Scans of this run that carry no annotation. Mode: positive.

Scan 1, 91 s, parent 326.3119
m/z (Th),INTENSITY
304.2864,43
303.2880,151
287.2874,66
286.2805,343
285.2776,1000
268.2792,48
267.2646,217
265.2481,68
247.2426,110
243.2315,41
227.1924,45
215.2032,43
167.1399,47
151.1493,74
149.1297,41
131.1075,56
125.1306,48
123.1199,43
109.1031,110
107.0901,56
103.0765,64
97.0984,43

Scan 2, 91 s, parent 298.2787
m/z (Th),INTENSITY
277.2686,62
276.2594,48
275.2570,356
260.2633,41
259.2560,44
258.2495,194
257.2464,1000
253.2623,41
239.2365,180
215.2070,46
209.1882,46
201.1860,44
195.1670,48
173.1516,44
159.1381,60
145.1196,64
141.1663,41
139.1117,41
133.0863,44
103.0768,44
95.0823,60

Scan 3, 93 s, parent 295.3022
m/z (Th),INTENSITY
280.2362,49
275.2554,99
257.2465,1000
252.8248,49
249.0267,46
239.2329,109
225.0250,49
224.8759,46
191.1869,56
181.1669,63
177.1566,58
157.9958,58
123.1186,102
118.9683,56
117.9944,58
103.0755,49
97.0653,44

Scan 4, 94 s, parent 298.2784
m/z (Th),INTENSITY
276.2610,84
275.2570,311
263.2774,42
258.2475,308
257.2461,1000
253.0746,40
240.2349,66
239.2345,174
239.0513,47
229.1896,48
221.2260,69
201.1846,42
187.1645,65
135.1176,71
125.0981,44
123.1148,87
111.1189,55
109.0997,65
103.0726,58

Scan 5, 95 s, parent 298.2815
m/z (Th),INTENSITY
276.2607,46
275.2573,200
258.2491,171
257.2468,1000
239.2352,282
221.2208,43
187.1749,68
123.1163,96
117.0920,55

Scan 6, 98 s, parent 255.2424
m/z (Th),INTENSITY
237.2211,317
235.1208,333
221.2268,333
219.2092,1000
215.1985,567
213.9220,667
209.1567,467
201.1805,367
195.1716,333
195.0661,433
187.1677,533
185.1546,550
177.1594,350
174.1529,333
173.1495,600
163.1478,333
163.0690,350
159.1334,800
153.1278,367
149.1324,400
139.1111,550
135.1161,917
129.0905,317
125.0947,750
122.1049,400
121.1032,267
117.0913,600
115.0778,333
111.1188,383
111.0791,683
109.0958,367
103.0730,517
97.0691,350
89.0595,400

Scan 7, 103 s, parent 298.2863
m/z (Th),INTENSITY
296.2431,48
278.0438,50
276.2609,123
275.2585,140
259.2494,52
258.2508,248
257.2466,1000
256.9351,42
239.2361,161
237.2245,42
201.1866,46
192.1777,44
163.1539,50
149.1346,44
148.0005,48
128.1535,42
125.1308,71
125.0930,42
123.1162,83
111.0779,42
109.0994,125
103.0760,65
95.0831,61

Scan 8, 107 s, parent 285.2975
m/z (Th),INTENSITY
283.1449,202
265.2533,330
247.2429,340
242.8844,193
229.2144,303
215.1995,312
207.1716,220
201.1841,349
191.1661,211
187.1719,395
177.1407,220
173.1518,395
171.1408,330
163.1460,202
159.1387,385
159.1148,220
153.1269,202
149.1310,532
145.1208,395
135.1165,340
131.1046,229
127.1180,229
125.1331,193
125.0971,275
121.0976,184
118.1024,202
117.0921,321
113.0563,184
110.0995,202
109.1004,633
107.0843,340
103.0771,1000
101.0584,505
95.0850,202
89.0594,248
88.0249,202

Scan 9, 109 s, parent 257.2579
m/z (Th),INTENSITY
240.1901,154
239.1467,269
237.9982,188
237.2197,248
219.2083,282
215.1992,222
211.0557,161
201.1826,222
188.1632,161
187.1674,383
181.1568,248
177.1655,242
173.1539,309
167.1417,235
163.1095,168
163.0714,161
159.1376,409
154.1387,195
153.1623,161
153.1274,389
149.1325,235
145.1230,208
141.1616,161
139.1091,315
135.1180,161
129.0896,322
121.1021,222
117.0912,430
111.0790,161
109.0997,342
103.0747,1000
101.0608,175
97.0977,148
97.0616,255
95.0876,175
91.0574,154

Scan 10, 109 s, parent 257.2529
m/z (Th),INTENSITY
239.2420,180
239.1492,205
231.9337,402
219.2162,376
215.1975,248
209.0646,180
201.1857,214
199.1720,197
193.0001,205
191.1643,180
187.1684,530
185.1553,180
169.9336,205
167.1432,342
161.9184,188
159.1371,624
153.1284,479
145.1190,316
141.1293,188
139.1070,470
137.1304,214
135.1197,180
131.1044,479
125.1332,299
125.0940,197
123.1185,197
121.1001,393
117.0903,547
111.0801,299
109.0982,180
107.0855,214
104.0769,239
103.0758,1000
101.0579,351
98.1019,188
95.0870,496

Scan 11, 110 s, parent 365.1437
m/z (Th),INTENSITY
363.2769,714
363.2503,679
341.8405,679
331.1007,750
327.8313,1000
309.8100,786
285.2820,464
280.9223,679
212.0418,929
195.1216,679
145.0693,786

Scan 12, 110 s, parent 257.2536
m/z (Th),INTENSITY
241.2172,172
237.2167,262
229.2016,164
219.2116,287
215.1945,221
202.1855,172
195.1715,213
194.9410,172
191.1594,189
185.1517,164
177.1593,164
173.1535,566
163.1451,205
159.1358,344
153.1263,271
149.1323,647
145.1201,451
139.1116,172
137.1326,197
136.1180,229
131.1048,287
129.1344,164
127.1091,164
123.1153,189
121.1013,459
117.0910,320
115.0730,221
111.1161,172
111.0806,311
109.0963,287
107.0841,311
104.0800,172
103.0756,1000
97.0983,221
97.0636,197
95.0857,246

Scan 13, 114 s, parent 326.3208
m/z (Th),INTENSITY
304.2856,120
303.2885,311
294.0990,43
287.2858,50
286.2798,422
285.2776,1000
268.2750,64
267.2670,146
249.2588,93
247.2448,42
201.1832,58
179.1765,42
173.1520,79
159.1315,48
151.1469,61
149.1319,77
139.1164,42
133.0886,69
129.0915,43
125.1336,40
123.1158,83
117.0906,66
109.1011,133
103.0777,82

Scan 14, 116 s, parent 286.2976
m/z (Th),INTENSITY
267.0913,303
265.2416,333
248.2442,455
247.9518,303
247.2398,470
245.0738,318
243.2274,409
221.0582,333
213.1869,333
209.1968,333
205.1826,591
201.9030,318
201.1868,470
193.1962,303
192.1889,303
191.1814,364
187.1718,652
177.9063,333
177.1460,303
171.1348,409
167.1386,303
163.1463,500
159.1438,470
149.1347,470
145.1267,379
141.1215,303
135.1152,1000
123.1168,394
117.0897,743
111.1152,682
111.0789,788
110.1037,303
109.0988,439
103.0745,652
98.0704,394
97.1002,333

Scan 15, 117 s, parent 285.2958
m/z (Th),INTENSITY
283.1500,1000
256.3141,500
249.2664,407
247.2010,407
243.2128,389
242.9123,370
219.1969,389
216.0645,407
215.1992,852
201.1846,907
192.1861,389
191.1722,482
191.1402,426
187.1696,333
183.0584,426
181.1616,389
177.1619,537
174.1502,463
173.1543,352
167.1418,592
163.1513,463
153.1246,352
150.1318,407
149.1371,352
140.1145,352
139.1070,426
135.1152,333
131.1057,370
128.9583,352
122.1026,389
118.0959,426
117.1063,463
117.0879,778
113.1282,370
107.0851,704
103.0714,907

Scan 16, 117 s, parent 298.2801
m/z (Th),INTENSITY
276.2654,77
275.2550,209
270.9260,60
263.1064,53
258.2489,253
257.2859,58
257.2469,1000
256.2314,51
239.2373,179
226.9467,51
226.0491,49
215.2032,77
205.1797,58
201.1877,53
195.0410,44
184.0739,63
173.0735,49
171.1044,53
159.1363,46
145.1172,51
123.1175,51
123.0535,51
121.1051,58
109.0983,56
99.0771,49
95.0869,67

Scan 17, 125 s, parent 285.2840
m/z (Th),INTENSITY
283.1456,697
283.1087,606
265.2482,515
265.1473,409
248.2407,833
247.2413,485
245.1796,348
243.2290,712
233.2010,500
229.0331,379
215.1945,424
213.1810,394
209.1939,409
205.1898,364
201.1810,803
173.1514,651
163.1449,485
159.1364,591
153.1241,530
149.1304,470
144.1082,333
139.1096,530
137.1374,348
137.0945,379
131.1029,333
125.0942,364
121.1003,1000
117.0909,878
111.1202,530
110.0703,394
109.0998,560
107.0830,742
103.0746,667
98.1078,394
96.0880,379
95.0850,682

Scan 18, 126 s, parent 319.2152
m/z (Th),INTENSITY
319.2169,53
251.1302,64
251.0893,66
249.1148,61
225.0788,64
207.0726,55
197.0789,127
172.1022,105
171.0989,1000
170.9719,72
155.0658,58
147.1192,58
139.0368,55
122.1005,58
107.0399,61

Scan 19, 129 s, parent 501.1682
m/z (Th),INTENSITY
473.0099,513
457.8779,616
443.3005,385
420.8957,795
407.2583,538
402.1947,513
359.2450,385
341.2380,513
281.1423,538
145.0598,692
137.0573,1000

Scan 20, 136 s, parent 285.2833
m/z (Th),INTENSITY
285.2795,1000
283.1516,119
283.1116,78
269.0562,61
265.2469,91
247.2403,175
233.2164,61
229.2148,89
226.0404,61
207.0945,64
201.1837,91
199.1806,58
169.1209,58
167.1428,61
167.0639,58
165.0911,55
159.1396,75
157.9685,66
153.1284,58
151.1446,58
145.1271,58
138.0236,61
137.1317,55
135.1153,125
129.0871,55
128.0636,55
125.0910,64
121.0995,61
117.0891,61
115.0779,58
111.1146,58
108.0936,58
103.0734,61
101.0640,58
99.0871,58
97.0650,94

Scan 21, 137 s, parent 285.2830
m/z (Th),INTENSITY
283.1499,730
266.2494,379
265.1428,297
255.0524,270
254.2497,270
251.1272,284
247.2438,500
237.2162,270
229.2296,284
223.2044,473
201.1830,487
195.1801,270
191.1624,311
187.1697,1000
182.1667,297
180.1891,284
177.1617,473
171.1358,297
167.1437,270
167.0649,351
163.1392,270
153.1296,419
151.1471,284
150.0954,270
139.1095,365
135.1181,392
129.1120,324
125.0933,284
121.1007,473
113.0628,297
109.0986,284
103.0726,284
101.0960,284
101.0611,297
96.0842,257
95.0813,351

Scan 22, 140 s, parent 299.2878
m/z (Th),INTENSITY
297.2499,49
297.1271,64
276.2632,53
275.2568,148
259.2513,129
258.2507,314
258.0778,72
257.2464,1000
246.1928,91
240.2367,80
239.2360,330
238.1550,72
237.2201,72
232.0582,80
225.0850,87
209.0534,72
195.0635,87
167.1412,83
163.0744,68
159.1351,91
142.0633,80
139.1469,80
139.1112,83
137.1305,99
135.1125,72
125.1323,76
113.1326,102
113.0734,106
111.1200,87
109.1027,99
103.0747,144
103.0565,80

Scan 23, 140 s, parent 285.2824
m/z (Th),INTENSITY
283.3170,169
283.1519,1000
283.1156,162
266.1442,257
265.2572,209
243.2383,189
215.1971,392
205.1817,237
204.0503,155
201.1841,480
191.1771,155
185.1548,155
182.0058,149
173.1560,155
167.1823,149
165.0683,182
163.1489,331
159.1388,203
155.1080,162
153.1261,196
150.1321,270
149.1293,250
145.1246,155
143.1055,405
139.1138,372
136.1127,149
125.1024,162
121.1021,169
117.0902,318
116.0611,149
111.0781,243
109.1006,263
107.0844,149
103.0744,561
101.0573,162
97.1043,263

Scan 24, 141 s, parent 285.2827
m/z (Th),INTENSITY
285.2786,1000
283.1502,238
283.1168,117
265.1407,93
247.2438,87
245.0709,66
243.2370,63
229.2190,126
205.0254,84
201.1843,63
195.1729,63
185.1817,66
173.1468,133
167.1396,135
166.9869,66
166.0402,69
159.1401,69
155.0188,63
153.1283,63
149.1310,178
139.1048,69
136.0825,66
135.1184,96
135.0849,66
125.1333,66
125.0941,102
123.0492,63
121.0439,72
117.0915,190
111.1137,66
111.0885,69
111.0739,60
107.0859,133
103.0733,117
101.9112,78
97.1003,60

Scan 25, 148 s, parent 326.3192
m/z (Th),INTENSITY
324.1592,71
309.1050,81
304.2930,81
303.2879,214
291.0251,84
287.9403,53
286.2809,373
285.2767,1000
270.1315,59
268.2704,93
267.2681,171
265.2470,115
249.2623,47
249.1116,71
233.2042,47
233.1179,71
229.2138,81
211.1136,65
183.0989,65
169.1958,84
159.1350,121
137.1327,65
135.1158,121
131.0435,50
125.0954,53
117.0893,59
113.1304,65
109.1026,68
107.0481,65
103.0746,75
95.0842,130

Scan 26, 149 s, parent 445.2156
m/z (Th),INTENSITY
443.2431,70
401.1150,67
400.1519,77
394.1021,70
385.1975,81
347.0988,74
319.1815,74
314.1048,70
313.1682,67
295.0820,70
295.0274,77
294.9830,77
267.1401,126
266.1459,288
265.1424,1000
263.9200,81
247.1339,197
241.1433,67
227.1311,81
219.1353,88
217.1174,77
209.1193,81
204.1183,77
203.0687,84
199.0936,67
197.0091,98
187.1157,112
173.0867,70
159.0743,91
153.0940,84
133.1025,77
133.0635,77
123.0801,84
119.0865,95
105.0703,81
103.0403,91

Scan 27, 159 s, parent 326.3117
m/z (Th),INTENSITY
323.2829,53
314.2740,60
312.1698,58
309.0723,58
304.2834,55
303.2857,175
286.2787,228
285.2787,1000
285.0403,55
268.2820,46
267.2627,137
262.0693,53
251.1335,60
247.2439,43
223.1027,48
209.1855,58
204.8518,58
194.1925,55
191.1404,58
175.0409,55
163.1452,55
163.0767,46
155.0702,48
149.0207,46
145.0455,53
139.1118,46
139.0767,50
137.1351,46
131.0507,46
125.0910,89
123.1110,46
115.0736,48
110.1074,53
110.0349,53
109.1007,84
103.0772,55

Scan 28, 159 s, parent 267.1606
m/z (Th),INTENSITY
265.2458,74
265.1398,295
250.1145,279
249.1106,1000
237.1127,155
235.1011,50
231.8612,93
219.1002,78
217.0878,66
213.1186,70
209.1226,85
208.0741,74
207.1037,85
192.1036,93
189.0943,116
178.0231,124
176.0656,78
171.0436,93
165.0017,89
161.0998,81
157.0642,93
155.0623,85
152.0282,85
144.0567,167
131.0529,78
129.0667,78
128.0624,78
127.1159,81
121.0964,74
119.0442,85
115.0534,147
111.0843,74
109.0984,81
103.0806,85
95.0870,74

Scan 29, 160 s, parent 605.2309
m/z (Th),INTENSITY
602.7222,459
587.3313,1000
584.7252,417
521.1929,396
519.1667,396
448.2971,563
445.0532,396
442.2057,438
371.2056,500
365.1317,438
351.1852,521
341.0288,667
311.2923,459
287.1345,417
281.1124,438
269.1196,438
250.1115,438
249.1148,979
223.0908,438
211.1396,479
135.0431,479
105.0703,417

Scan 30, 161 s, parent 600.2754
m/z (Th),INTENSITY
462.1037,74
423.0710,54
417.1558,93
376.0824,101
340.1818,50
337.1065,78
283.2599,78
268.1212,190
267.2268,66
267.1630,89
267.1247,457
251.1265,105
250.1180,225
249.1130,1000
237.1101,78
231.1020,78
225.0073,81
221.0377,74
218.0875,81
216.0764,74
215.0868,78
215.0606,81
212.9258,97
207.0997,62
205.0425,85
204.0764,97
188.0785,89
181.0494,74
172.0473,74
159.0777,186
158.0684,78
145.0618,81
131.0871,89

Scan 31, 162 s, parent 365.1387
m/z (Th),INTENSITY
365.1334,1000
363.2697,85
347.1583,89
345.0500,85
331.1760,81
330.2190,81
327.2308,89
313.1700,55
275.1610,93
243.1451,85
167.0746,85
154.9421,81
153.0498,93
139.0392,123
136.0825,93

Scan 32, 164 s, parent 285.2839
m/z (Th),INTENSITY
283.1508,787
265.2529,660
265.1811,468
265.1326,638
258.2628,511
257.0597,553
251.1291,511
243.2320,702
231.1322,447
229.2139,447
229.1205,468
215.2003,468
215.1568,447
201.1819,489
201.0029,447
195.1717,809
187.1703,915
187.1157,553
177.1533,1000
164.1445,468
163.1518,447
151.0395,553
149.1348,766
140.1173,553
133.9364,447
125.0969,638
123.1176,574
123.0411,787
121.0997,681
111.0798,511
109.1011,766
109.0278,447
107.0860,489
103.0753,787
101.0600,447
95.0853,489

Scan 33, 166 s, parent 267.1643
m/z (Th),INTENSITY
265.1380,1000
265.1069,305
253.1190,390
250.1292,322
249.1499,356
249.1102,441
249.0488,339
247.0948,339
231.1398,339
223.1346,254
207.1344,475
191.1018,339
181.0733,373
167.1075,695
147.0805,339
137.0960,390
133.0863,322
129.0712,356
123.0447,424
97.0963,356
95.0897,441

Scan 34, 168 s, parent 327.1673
m/z (Th),INTENSITY
325.1989,86
325.1620,111
307.1388,82
303.2874,300
299.2666,104
293.1183,79
286.2814,171
285.2762,1000
284.0935,75
273.1493,75
267.2711,107
247.2261,75
239.1068,68
205.1990,89
205.1791,93
201.1854,150
193.0581,89
191.0903,75
181.0466,89
177.1038,68
167.1487,93
163.0740,107
155.0682,68
153.0890,82
145.0957,79
145.0621,82
137.0954,79
135.1147,68
133.0680,71
131.1052,89
122.0368,161
121.0635,125
111.1199,68
103.0733,75
97.9897,71
95.0841,79

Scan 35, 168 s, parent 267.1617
m/z (Th),INTENSITY
265.1412,1000
265.0997,415
253.1002,232
249.1104,842
248.9893,256
247.9864,256
231.1349,305
229.2169,378
219.1029,317
217.0800,268
207.1374,366
207.0974,244
202.1094,268
191.1008,244
189.0899,280
181.0601,244
157.1225,256
151.0434,305
138.1310,244
123.1137,220
110.9775,232
99.0415,305
95.0856,317

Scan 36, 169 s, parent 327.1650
m/z (Th),INTENSITY
311.1941,67
303.2867,291
287.2833,64
286.2795,388
285.2794,1000
282.0866,64
281.2891,67
281.0858,79
280.0035,73
267.2685,255
263.1551,64
245.1207,67
219.2206,70
213.0912,64
211.0934,70
182.1103,76
181.1564,79
181.0788,70
181.0471,118
171.1124,64
163.1316,94
153.1284,67
152.0577,67
149.0547,64
141.0933,67
140.0467,142
131.0507,106
129.0916,64
125.0198,73
123.1179,70
111.0843,94
109.0997,85
109.0619,76
103.0746,64
103.0564,64
101.0580,79

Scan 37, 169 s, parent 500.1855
m/z (Th),INTENSITY
497.1795,71
442.5026,96
425.9893,82
410.9822,71
373.7034,85
344.1130,50
343.1031,217
340.0565,68
338.1099,135
337.1080,135
325.0909,178
324.0591,82
321.1630,68
284.0803,68
283.2599,89
283.0893,75
209.1510,135
199.0589,199
197.0482,93
191.1459,82
185.1133,93
184.0363,78
183.0578,71
182.0496,121
181.0484,1000
177.0589,78
175.0540,85
168.0702,75
167.1076,68
153.0524,75
142.0181,71
125.0599,71

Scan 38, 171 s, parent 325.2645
m/z (Th),INTENSITY
323.1437,102
312.2647,95
305.1770,73
303.2900,172
287.1514,84
286.2835,288
285.2780,1000
277.0704,73
268.2740,120
267.2718,102
267.1046,77
266.2442,73
245.0802,73
224.0511,69
220.1076,77
205.1992,69
195.1690,69
191.1761,77
183.1044,80
164.1360,77
163.1317,142
163.0720,55
159.0799,84
152.0552,77
151.0743,66
149.1251,69
137.0956,84
135.0706,66
126.0981,102
107.0682,62
101.1020,91
95.0871,91

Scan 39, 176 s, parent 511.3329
m/z (Th),INTENSITY
509.2100,49
509.1576,52
466.2115,60
432.1626,63
385.1313,63
343.1009,52
331.0793,57
312.0645,55
286.2794,55
268.1622,221
267.1554,1000
266.1176,55
265.1371,72
249.1389,66
245.0678,60
221.0377,63
205.0653,57
185.1087,57
181.0482,112
175.9469,55
162.0652,60
145.0479,78
131.0393,69
110.0391,69

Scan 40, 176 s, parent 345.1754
m/z (Th),INTENSITY
327.1983,73
325.1408,76
319.1053,65
317.2770,113
308.2777,95
299.0872,62
298.1089,76
295.1406,65
293.1216,73
287.1884,95
262.0597,69
249.1525,76
240.0794,76
228.0865,73
226.0972,84
221.1162,65
209.0820,80
197.1041,95
191.0298,76
186.1188,62
185.1137,1000
177.0837,80
166.0735,98
166.0274,73
165.0962,76
164.0734,80
163.0762,247
161.0998,98
155.1005,87
153.0620,91
138.0586,91
137.0593,189
133.0649,80
122.0346,73
105.0683,95
105.0335,211

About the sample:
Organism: Homo sapiens
Instrument: maXis
Preparation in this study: Skin swab extracts analysed by LC-MS/MS on a Bruker maXis qTOF; reference samples (standards, microbial cultures) run in the same way.
Run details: material: skin swab
Data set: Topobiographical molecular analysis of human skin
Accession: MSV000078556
